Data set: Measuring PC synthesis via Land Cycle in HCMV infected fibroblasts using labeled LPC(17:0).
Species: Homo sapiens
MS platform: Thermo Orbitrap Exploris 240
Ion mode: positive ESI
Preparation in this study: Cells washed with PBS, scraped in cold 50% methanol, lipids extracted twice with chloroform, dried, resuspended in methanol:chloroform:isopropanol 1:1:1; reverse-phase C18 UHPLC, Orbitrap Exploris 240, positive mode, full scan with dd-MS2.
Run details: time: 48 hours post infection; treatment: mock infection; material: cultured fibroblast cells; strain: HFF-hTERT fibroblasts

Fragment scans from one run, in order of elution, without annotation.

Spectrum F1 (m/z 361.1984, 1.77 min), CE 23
m/z 53.460=1, 83.557=1, 129.728=1, 172.621=1, 203.569=1, 361.200=100.

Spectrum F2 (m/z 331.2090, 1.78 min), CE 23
m/z 331.209=100.

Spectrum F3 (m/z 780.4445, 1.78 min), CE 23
m/z 149.816=4, 196.865=11, 198.862=8, 202.089=7, 217.126=4, 254.824=19, 256.821=22, 258.819=5, 312.783=11, 314.779=17, 316.777=5, 370.740=17, 372.738=22, 374.737=8, 428.699=37, 430.696=100, 432.694=47, 459.968=4, 486.659=14, 488.655=63, 490.652=44, 544.616=6, 546.614=55, 548.612=49, 604.571=20, 606.569=38, 659.754=5, 664.529=10.

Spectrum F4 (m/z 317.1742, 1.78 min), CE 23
m/z 299.164=1, 317.174=100.

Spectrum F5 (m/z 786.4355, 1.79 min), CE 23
m/z 82.945=16, 153.119=10, 158.132=10, 254.126=11, 256.822=35, 258.818=24, 314.780=15, 316.777=12, 318.775=14, 372.738=12, 374.736=29, 376.734=34, 430.697=21, 432.694=96, 434.690=100, 436.689=36, 490.653=50, 502.599=10, 548.613=24, 550.608=70, 552.606=55, 554.601=21, 604.001=11, 604.202=10, 608.565=12, 610.564=40, 612.562=23, 668.521=18.

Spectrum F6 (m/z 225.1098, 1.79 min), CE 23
m/z 161.143=2, 162.035=2, 225.110=100.

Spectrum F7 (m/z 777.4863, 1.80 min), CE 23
m/z 209.084=45, 325.168=42, 372.738=52, 428.699=85, 430.697=100, 486.658=43, 488.655=88, 489.402=41, 546.613=80.

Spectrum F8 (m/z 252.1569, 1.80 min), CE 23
m/z 50.989=1, 252.157=100.

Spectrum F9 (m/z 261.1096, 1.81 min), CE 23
m/z 60.908=1, 205.124=1, 243.174=1, 261.110=100.

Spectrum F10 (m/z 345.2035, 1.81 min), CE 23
m/z 164.860=1, 194.226=1, 208.965=1, 228.968=1, 345.208=100.

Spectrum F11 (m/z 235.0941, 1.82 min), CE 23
m/z 63.984=2, 88.069=2, 125.919=1, 125.988=1, 179.107=2, 217.122=3, 228.965=2, 235.094=100.

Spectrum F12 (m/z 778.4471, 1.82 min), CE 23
m/z 196.866=14, 254.824=35, 256.821=16, 303.265=6, 306.040=6, 312.784=11, 314.780=12, 341.341=6, 348.083=7, 370.741=29, 372.739=23, 428.700=65, 430.697=100, 486.660=44, 488.656=64, 544.617=33, 546.614=65, 594.908=6, 602.578=9, 604.575=28, 629.264=7, 662.527=16, 728.743=7.

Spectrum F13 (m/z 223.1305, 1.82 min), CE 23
m/z 68.987=3, 201.086=2, 205.158=3, 223.131=100.

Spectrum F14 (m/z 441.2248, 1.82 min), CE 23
m/z 55.080=2, 69.925=2, 102.046=2, 129.876=2, 136.096=2, 159.165=2, 175.073=2, 194.863=2, 254.729=2, 361.672=2, 373.930=2, 385.221=2, 441.224=100.

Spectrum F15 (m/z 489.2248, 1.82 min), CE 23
m/z 80.948=3, 158.179=3, 196.865=3, 198.863=3, 200.901=3, 209.082=3, 254.824=5, 256.820=7, 285.873=3, 315.227=3, 334.043=3, 404.771=3, 465.444=3, 489.224=100.

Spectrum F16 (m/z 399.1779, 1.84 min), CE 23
m/z 170.034=2, 399.177=100.

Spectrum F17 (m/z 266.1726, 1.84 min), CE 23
m/z 266.172=100.

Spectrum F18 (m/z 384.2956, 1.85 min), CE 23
m/z 106.979=50, 201.069=51, 228.964=100, 373.239=51.

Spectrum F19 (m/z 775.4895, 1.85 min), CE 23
m/z 81.623=90, 95.404=100, 133.519=84, 142.578=83, 153.273=78, 154.874=84, 160.330=85, 173.001=98, 183.866=84, 380.485=87.

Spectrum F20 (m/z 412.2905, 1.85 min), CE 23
m/z 57.966=100, 93.040=91, 109.974=97, 132.035=90, 152.160=93, 163.043=87, 365.794=100, 376.007=94.

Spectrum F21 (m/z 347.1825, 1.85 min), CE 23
m/z 170.919=3, 228.120=2, 273.965=2, 327.920=2, 347.183=100.

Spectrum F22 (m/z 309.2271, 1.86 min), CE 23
m/z 119.141=20, 174.058=100, 237.798=21, 263.121=29.

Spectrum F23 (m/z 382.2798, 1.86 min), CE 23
m/z 55.935=100, 347.762=86.

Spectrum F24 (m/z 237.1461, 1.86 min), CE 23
m/z 89.108=3, 109.065=2, 112.104=3, 214.896=3, 237.147=100.

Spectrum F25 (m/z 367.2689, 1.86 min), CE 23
m/z 58.897=100, 59.087=95, 62.056=90, 316.060=91.

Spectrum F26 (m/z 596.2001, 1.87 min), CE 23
m/z 228.967=1, 596.200=100.

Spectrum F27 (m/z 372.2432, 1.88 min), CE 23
m/z 82.945=1, 111.015=1, 119.882=1, 228.968=1, 372.243=100.

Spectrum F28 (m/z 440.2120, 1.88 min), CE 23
m/z 74.937=1, 77.935=1, 94.919=1, 119.895=1, 384.364=1, 386.879=1, 440.212=100.

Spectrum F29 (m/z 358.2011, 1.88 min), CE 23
m/z 55.000=83, 55.012=62, 174.808=67, 338.101=67, 358.204=100.

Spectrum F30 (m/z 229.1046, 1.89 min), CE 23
m/z 54.043=1, 57.983=1, 65.914=1, 82.030=1, 189.965=1, 202.090=1, 211.149=1, 229.105=100.

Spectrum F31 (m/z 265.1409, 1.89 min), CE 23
m/z 81.070=1, 104.912=2, 175.864=2, 182.186=2, 202.066=3, 228.969=2, 247.169=2, 265.141=100.

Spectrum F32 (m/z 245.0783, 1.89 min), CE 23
m/z 60.035=10, 209.115=11, 227.070=12, 227.143=20, 227.179=19, 245.078=100.

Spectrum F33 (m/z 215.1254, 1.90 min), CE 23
m/z 215.070=3, 215.090=2, 215.125=100, 215.179=6.

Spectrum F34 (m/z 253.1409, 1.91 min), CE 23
m/z 235.169=4, 249.073=3, 253.141=100.

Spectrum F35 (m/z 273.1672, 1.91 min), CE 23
m/z 273.091=5, 273.167=100.

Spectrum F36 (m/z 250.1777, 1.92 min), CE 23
m/z 58.045=1, 80.948=1, 110.105=1, 198.844=1, 235.964=1, 250.177=100.

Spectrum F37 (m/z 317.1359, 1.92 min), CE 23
m/z 62.912=1, 80.948=1, 129.922=1, 272.762=1, 299.164=2, 317.136=100.

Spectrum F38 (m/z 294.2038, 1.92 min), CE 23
m/z 95.867=1, 199.829=2, 266.183=3, 294.204=100.

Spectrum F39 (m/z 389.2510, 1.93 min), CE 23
m/z 50.996=1, 127.000=1, 127.012=1, 130.906=1, 148.018=1, 174.893=1, 200.954=1, 224.801=1, 250.080=1, 256.257=1, 389.251=100.

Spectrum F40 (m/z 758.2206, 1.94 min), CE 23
m/z 81.021=5, 82.945=6, 86.895=5, 149.045=8, 159.096=5, 202.089=10, 221.084=23, 239.095=19, 267.957=6, 281.051=49, 295.104=9, 299.062=100, 341.019=16, 355.070=50, 359.029=31, 415.036=34, 429.089=62, 503.107=53, 540.947=5, 758.222=8.

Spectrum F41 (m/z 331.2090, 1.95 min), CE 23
m/z 228.964=1, 253.131=1, 331.209=100.

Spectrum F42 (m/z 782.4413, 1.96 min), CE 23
m/z 82.945=7, 196.866=6, 198.863=9, 202.090=6, 228.968=5, 254.824=10, 256.820=24, 258.819=9, 314.779=19, 316.777=12, 370.742=9, 372.737=26, 374.736=22, 376.733=4, 428.700=8, 430.696=77, 432.693=100, 434.691=24, 488.655=39, 490.652=68, 546.614=22, 548.610=72, 550.607=37, 604.573=7, 606.568=24, 608.565=32, 664.526=9, 666.524=10.

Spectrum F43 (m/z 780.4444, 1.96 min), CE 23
m/z 129.966=3, 196.866=6, 198.863=5, 228.967=6, 254.824=20, 256.820=22, 312.783=14, 314.779=16, 316.776=4, 370.742=15, 372.738=32, 374.736=13, 428.700=34, 430.697=100, 432.694=54, 476.340=3, 486.661=19, 488.656=66, 490.652=41, 544.615=9, 546.613=49, 548.610=62, 572.631=3, 604.572=21, 606.570=26, 658.019=3, 662.526=4, 664.528=11.

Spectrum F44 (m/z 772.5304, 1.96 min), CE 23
m/z 189.233=42, 202.089=100, 239.096=65, 332.794=42, 364.724=54, 366.722=50, 422.684=70, 623.271=49, 624.334=47.

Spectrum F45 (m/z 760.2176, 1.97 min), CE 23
m/z 80.948=30, 95.102=23, 149.045=23, 187.065=23, 228.965=25, 239.095=38, 281.051=60, 299.061=100, 300.063=34, 301.059=27, 341.017=24, 355.069=52, 357.068=38, 359.027=31, 360.029=22, 417.035=39, 429.089=73, 430.089=30, 431.088=76, 505.104=52.

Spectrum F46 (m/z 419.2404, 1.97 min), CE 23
m/z 271.040=1, 419.240=100.

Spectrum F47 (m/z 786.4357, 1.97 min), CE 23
m/z 82.945=10, 161.186=9, 202.089=16, 256.821=28, 258.818=24, 260.815=10, 282.846=10, 291.035=10, 316.776=13, 318.774=10, 326.277=11, 362.083=13, 372.112=11, 374.735=39, 375.744=9, 376.732=30, 430.697=21, 432.694=86, 434.691=100, 436.688=30, 490.652=35, 548.609=22, 550.608=70, 552.604=66, 554.601=15, 608.566=23, 610.562=52, 675.045=10.

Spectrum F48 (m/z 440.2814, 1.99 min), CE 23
m/z 59.077=5, 61.088=3, 149.815=4, 225.792=4, 282.319=4, 282.845=4, 311.130=100, 440.281=11.

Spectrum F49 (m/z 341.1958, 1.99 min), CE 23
m/z 57.005=8, 62.982=13, 80.948=11, 99.080=12, 133.159=9, 164.921=9, 171.102=10, 224.834=8, 228.971=15, 323.123=10, 323.252=11, 341.193=100.

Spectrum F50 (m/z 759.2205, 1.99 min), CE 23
m/z 80.948=16, 93.113=14, 149.045=14, 167.056=12, 182.031=12, 192.195=14, 202.089=21, 221.085=32, 222.086=13, 239.095=33, 281.052=54, 282.053=17, 299.061=100, 300.063=49, 341.018=20, 355.071=40, 356.071=26, 359.029=52, 360.029=29, 415.037=43, 416.038=42, 429.090=51, 430.089=65, 503.108=39, 504.108=67, 741.086=12.

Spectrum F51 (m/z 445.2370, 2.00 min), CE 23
m/z 96.114=1, 98.017=1, 102.024=1, 110.916=2, 119.978=1, 173.964=2, 228.962=3, 244.286=2, 445.237=100.
